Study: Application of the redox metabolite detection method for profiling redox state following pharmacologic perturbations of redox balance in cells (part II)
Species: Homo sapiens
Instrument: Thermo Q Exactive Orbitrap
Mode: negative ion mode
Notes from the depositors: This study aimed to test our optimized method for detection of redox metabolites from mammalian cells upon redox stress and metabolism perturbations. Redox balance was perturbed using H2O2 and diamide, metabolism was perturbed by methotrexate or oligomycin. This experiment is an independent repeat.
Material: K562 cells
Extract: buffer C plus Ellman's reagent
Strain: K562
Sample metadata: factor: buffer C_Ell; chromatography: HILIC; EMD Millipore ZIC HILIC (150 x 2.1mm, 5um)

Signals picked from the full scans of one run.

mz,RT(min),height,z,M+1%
166.054,0.36,1.4e6,-,-
94.981,0.63,1.3e6,-,-
116.929,0.76,3.3e6,-,-
116.929,0.91,6.5e6,-,-
166.054,0.93,1.3e6,-,-
94.981,1.27,1.3e6,-,-
166.054,1.31,1.3e6,-,-
747.521,1.64,3.0e6,1,57
773.539,1.64,1.4e6,1,50
273.127,1.67,3.6e6,2,24
325.185,1.67,2.3e6,1,24
309.174,1.69,1.2e6,1,14
820.575,1.71,1.2e7,1,55
283.264,1.71,6.7e6,1,21
792.544,1.71,5.9e6,1,44
846.593,1.71,5.0e6,1,48
818.560,1.71,3.3e6,1,47
766.528,1.71,1.7e6,1,47
265.148,1.73,4.2e6,1,16
281.249,1.73,3.7e6,1,17
255.233,1.74,1.6e7,1,19
374.246,1.74,6.5e6,1,22
298.943,1.74,3.0e6,-,-
311.169,1.74,2.3e6,-,-
422.997,1.78,1.7e8,1,17
379.007,1.78,1.3e8,1,16
333.014,1.78,2.6e7,1,16
226.018,1.78,2.2e7,1,9
350.976,1.78,1.9e7,1,13
306.986,1.78,1.1e7,1,11
242.013,1.78,1.1e7,1,9
847.006,1.78,2.8e6,1,42
205.160,1.78,2.1e6,-,-
454.969,1.78,1.9e6,1,19
332.006,1.78,1.7e6,-,-
349.009,1.78,1.2e6,1,21
347.035,1.80,3.2e6,1,18
408.981,1.81,7.9e7,1,16
364.991,1.81,6.2e7,1,15
153.997,1.81,2.3e7,1,7
318.998,1.81,1.8e7,1,13
212.002,1.81,9.8e6,1,9
832.988,1.81,3.3e6,1,43
152.989,1.81,2.3e6,-,-
227.202,1.81,2.2e6,1,16
763.566,1.81,1.9e6,1,46
227.997,1.83,4.3e6,1,7
291.003,1.83,3.0e6,1,14
275.008,1.83,2.5e6,1,9
169.992,1.85,1.6e6,-,-
199.170,1.85,1.4e6,-,-
582.343,1.87,1.2e6,1,36
547.963,1.90,9.4e6,1,27
556.327,1.92,2.1e6,1,33
498.290,1.92,1.5e6,1,33
157.124,1.96,4.0e6,-,-
192.049,1.99,3.3e8,1,11
333.092,1.99,3.2e8,1,18
289.102,1.99,8.6e7,1,17
667.192,1.99,1.9e7,1,36
171.139,1.99,1.2e7,1,12
74.007,1.99,3.5e6,-,-
193.048,1.99,2.0e6,-,-
255.114,1.99,1.6e6,1,15
417.074,1.99,1.5e6,1,21
165.041,1.99,1.5e6,-,-
229.959,1.99,1.3e6,-,-
158.061,1.99,1.3e6,-,-
355.074,1.99,1.1e6,1,9
143.108,2.03,3.5e6,-,-
117.035,2.03,2.2e6,-,-
171.060,2.03,1.9e6,-,-
433.017,2.03,1.3e6,1,18
448.307,2.06,2.0e6,1,25
94.981,2.06,1.4e6,-,-
307.112,2.08,5.8e6,1,18
187.007,2.17,4.0e6,1,7
129.092,2.17,1.5e6,-,-
312.055,2.17,1.5e6,1,15
255.114,2.20,1.7e6,1,15
526.166,2.24,8.1e6,1,30
262.579,2.24,3.9e6,2,26
115.076,2.24,2.8e6,-,-
289.119,2.24,2.1e6,1,15
129.056,2.28,7.2e7,1,7
182.046,2.28,1.3e6,1,9
155.986,2.35,2.9e7,1,7
199.976,2.35,5.8e6,1,8
125.988,2.35,4.5e6,1,7
161.036,2.35,1.9e6,1,9
91.022,2.60,1.5e6,-,-
192.067,2.67,7.0e6,1,10
134.047,2.67,4.8e6,-,-
371.060,2.67,2.2e6,-,-
94.981,2.71,1.5e6,-,-
170.002,2.74,1.1e7,1,7
261.937,2.74,2.2e6,1,9
147.020,2.74,1.3e6,-,-
173.105,2.82,1.2e7,1,6
128.047,2.82,8.7e6,1,4
120.999,2.82,7.3e6,-,-
115.040,2.82,4.8e6,1,6
148.994,2.85,2.3e7,1,8
193.008,2.85,6.7e6,1,9
179.996,2.85,3.1e6,-,-
94.981,2.89,1.6e6,-,-
178.992,2.92,4.1e7,-,-
166.055,2.92,1.3e6,-,-
178.051,2.96,8.9e6,1,9
190.055,2.96,2.0e6,1,6
180.988,2.96,1.8e6,-,-
121.030,2.99,1.8e6,-,-
121.041,3.03,1.3e6,1,7
101.061,3.07,1.3e6,1,6
447.975,3.07,1.2e6,-,-
152.989,3.10,1.1e6,-,-
222.982,3.17,8.9e6,-,-
353.050,3.19,3.6e7,1,21
381.970,3.25,1.2e6,1,16
459.913,3.27,2.5e6,-,-
458.909,3.34,1.6e7,-,-
446.972,3.34,6.4e6,-,-
365.976,3.35,8.3e6,1,14
460.905,3.35,2.7e6,1,16
107.991,3.39,1.6e6,-,-
307.113,3.43,3.3e6,-,-
228.127,3.43,1.8e6,-,-
274.984,3.43,1.6e6,1,13
124.992,3.46,1.1e6,-,-
170.010,3.46,1.1e6,-,-
110.991,3.50,7.5e6,-,-
107.991,3.50,5.9e6,-,-
124.994,3.50,3.8e6,-,-
410.961,3.52,1.1e7,1,16
319.970,3.53,3.0e6,-,-
87.045,3.53,1.2e6,-,-
126.968,3.60,1.7e7,-,-
154.985,3.60,4.3e6,-,-
168.067,3.60,4.3e6,1,11
526.863,3.60,1.5e6,-,-
110.991,3.64,1.7e7,-,-
107.991,3.64,9.4e6,-,-
120.999,3.64,6.2e6,-,-
169.992,3.64,5.0e6,-,-
430.928,3.64,2.1e6,1,21
382.948,3.66,2.3e6,-,-
339.961,3.66,1.1e6,1,20
426.938,3.67,3.8e8,1,17
124.994,3.67,6.9e6,1,5
136.004,3.67,2.9e6,-,-
854.888,3.67,2.4e6,1,34
229.954,3.67,2.3e6,-,-
876.869,3.67,1.7e6,-,-
261.959,3.67,1.3e6,-,-
156.966,3.67,1.1e6,-,-
292.965,3.69,1.3e7,1,13
289.954,3.69,4.2e6,1,15
338.958,3.71,7.9e6,-,-
230.947,3.71,2.9e6,-,-
123.009,3.71,2.4e6,-,-
291.957,3.71,2.1e6,-,-
128.964,3.71,2.0e6,-,-
170.958,3.71,1.7e6,-,-
426.977,3.71,1.1e6,-,-
184.961,3.75,1.3e8,1,7
154.963,3.75,4.6e7,1,7
228.951,3.75,3.1e7,-,-
142.963,3.75,2.8e6,-,-
426.968,3.75,2.5e6,-,-
185.961,3.75,1.8e6,-,-
294.961,3.75,1.6e6,-,-
114.968,3.75,1.2e6,-,-
212.965,3.75,1.1e6,-,-
426.962,3.76,1.4e6,-,-
844.897,3.78,1.2e6,-,-
822.914,3.82,4.2e6,-,-
139.989,3.82,2.7e6,-,-
824.911,3.82,1.4e6,-,-
129.019,3.82,1.3e6,-,-
289.102,3.85,3.5e6,1,22
94.981,3.85,1.8e6,-,-
394.931,3.85,1.8e6,-,-
110.991,3.89,2.1e7,-,-
823.917,3.89,1.6e6,-,-
494.891,3.91,2.3e6,1,23
135.986,3.96,3.5e6,-,-
812.924,3.96,2.7e6,-,-
416.948,3.96,1.6e6,-,-
122.991,3.99,3.6e7,-,-
394.944,3.99,7.5e6,-,-
301.011,3.99,1.4e6,-,-
185.969,3.99,1.2e6,-,-
87.995,3.99,1.1e6,-,-
112.987,4.03,2.4e6,-,-
257.952,4.03,1.3e6,-,-
305.978,4.03,1.1e6,-,-
174.984,4.06,3.5e6,-,-
258.024,4.06,1.4e6,-,-
350.965,4.06,1.2e6,-,-
395.046,4.06,1.1e6,-,-
